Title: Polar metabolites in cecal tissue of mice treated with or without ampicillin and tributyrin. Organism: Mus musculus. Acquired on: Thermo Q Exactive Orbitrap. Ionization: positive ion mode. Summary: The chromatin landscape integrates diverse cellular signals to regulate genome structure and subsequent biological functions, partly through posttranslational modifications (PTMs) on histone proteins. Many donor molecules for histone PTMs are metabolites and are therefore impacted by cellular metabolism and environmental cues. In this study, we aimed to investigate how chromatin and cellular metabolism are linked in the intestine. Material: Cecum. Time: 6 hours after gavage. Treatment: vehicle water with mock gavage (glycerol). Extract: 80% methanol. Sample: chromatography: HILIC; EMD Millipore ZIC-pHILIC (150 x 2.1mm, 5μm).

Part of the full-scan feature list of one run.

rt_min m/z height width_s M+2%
2.29 778.537 9.7e5 16 -
2.29 755.541 8.3e5 21 -
2.29 764.557 6.3e5 18 -
2.32 745.593 1.2e6 30 -
2.32 816.640 7.9e5 30 -
2.32 824.614 6.5e5 19 -
2.32 534.348 6.2e5 14 -
2.34 295.227 2.2e6 23 2
2.34 772.620 1.4e6 30 -
2.34 742.573 1.1e6 29 -
2.34 799.604 8.5e5 34 -
2.34 795.571 8.4e5 23 -
2.37 758.568 1.9e8 27 -
2.37 760.583 9.2e7 27 11
2.37 788.610 2.8e7 30 10
2.37 732.553 1.6e7 23 -
2.37 756.553 1.4e7 23 -
2.37 772.584 8.7e6 27 28
2.37 770.566 4.0e6 27 -
2.37 724.528 3.1e6 23 25
2.37 746.605 2.9e6 30 -
2.37 744.589 2.2e6 29 -
2.37 815.633 1.9e6 32 -
2.37 754.537 1.6e6 23 -
2.37 738.506 7.8e5 20 -
2.37 490.322 6.8e5 14 -
2.37 728.557 6.6e5 25 -
2.40 279.232 9.2e5 13 -
2.40 744.553 1.2e7 25 -
2.40 734.568 7.9e6 25 -
2.40 742.537 4.6e6 23 -
2.40 746.567 4.3e6 27 19
2.40 730.538 3.5e6 23 -
2.40 740.522 3.2e6 23 -
2.40 718.536 1.6e6 23 -
2.40 446.296 8.7e5 14 -
2.40 730.573 7.9e5 21 -
2.40 773.624 7.7e5 30 -
2.40 842.661 6.3e5 34 -
2.43 716.522 2.5e6 23 -
2.43 720.552 1.1e6 25 -
2.43 652.411 9.0e5 14 -
2.43 800.578 9.0e5 18 -
2.43 718.573 8.0e5 20 -
2.43 802.594 7.9e5 20 -
2.43 800.652 7.2e5 32 -
2.46 277.216 6.0e5 25 -
2.49 330.264 2.5e6 13 2
2.49 706.537 3.1e6 25 13
2.49 774.563 1.1e6 22 -
2.49 818.590 1.0e6 18 -
2.49 608.385 9.2e5 14 -
2.49 736.575 9.0e5 25 -
2.52 627.534 4.0e6 16 -
2.52 476.306 3.3e6 13 5
2.52 520.332 2.3e6 14 -
2.52 564.359 1.6e6 14 -
2.52 747.608 1.2e6 32 -
2.52 601.519 1.0e6 20 -
2.52 816.573 8.6e5 25 -
2.52 826.594 7.7e5 25 -
2.55 258.116 6.8e5 11 -
2.55 193.143 6.6e5 11 -
2.56 790.559 3.3e6 33 -
2.56 837.546 1.9e6 18 25
2.56 599.503 1.4e6 16 -
2.56 840.574 8.8e5 20 -
2.56 798.563 8.5e5 29 -
2.56 625.519 7.7e5 20 -
2.58 432.280 7.4e5 13 -
2.59 812.544 2.4e6 20 -
2.59 575.503 1.6e6 16 -
2.59 603.534 1.6e6 18 -
2.61 388.254 1.7e6 13 3
2.62 811.665 4.5e6 20 -
2.62 836.543 3.6e6 18 -
2.62 814.558 1.7e6 24 -
2.62 791.563 1.6e6 24 -
2.62 809.648 7.7e5 16 -
2.62 852.559 7.0e5 15 -
2.62 629.548 6.4e5 24 -
2.65 788.544 4.3e6 18 -
2.65 813.682 4.0e6 36 16
2.65 729.590 3.0e6 20 -
2.65 706.590 2.4e6 25 -
2.65 650.439 1.4e6 18 -
2.65 732.608 1.4e6 27 -
2.65 757.621 1.2e6 20 -
2.65 785.652 1.1e6 18 -
2.65 717.589 8.7e5 23 -
2.65 576.506 6.8e5 18 -
2.67 344.228 2.5e6 11 2
2.70 300.202 3.0e6 11 2
2.70 283.175 1.0e6 11 -
2.71 731.605 3.3e6 31 -
2.74 703.574 8.1e7 23 11
2.74 701.559 5.9e6 16 -
2.74 689.558 3.4e6 20 -
2.74 622.407 7.7e5 16 -
2.76 272.132 6.3e5 11 6
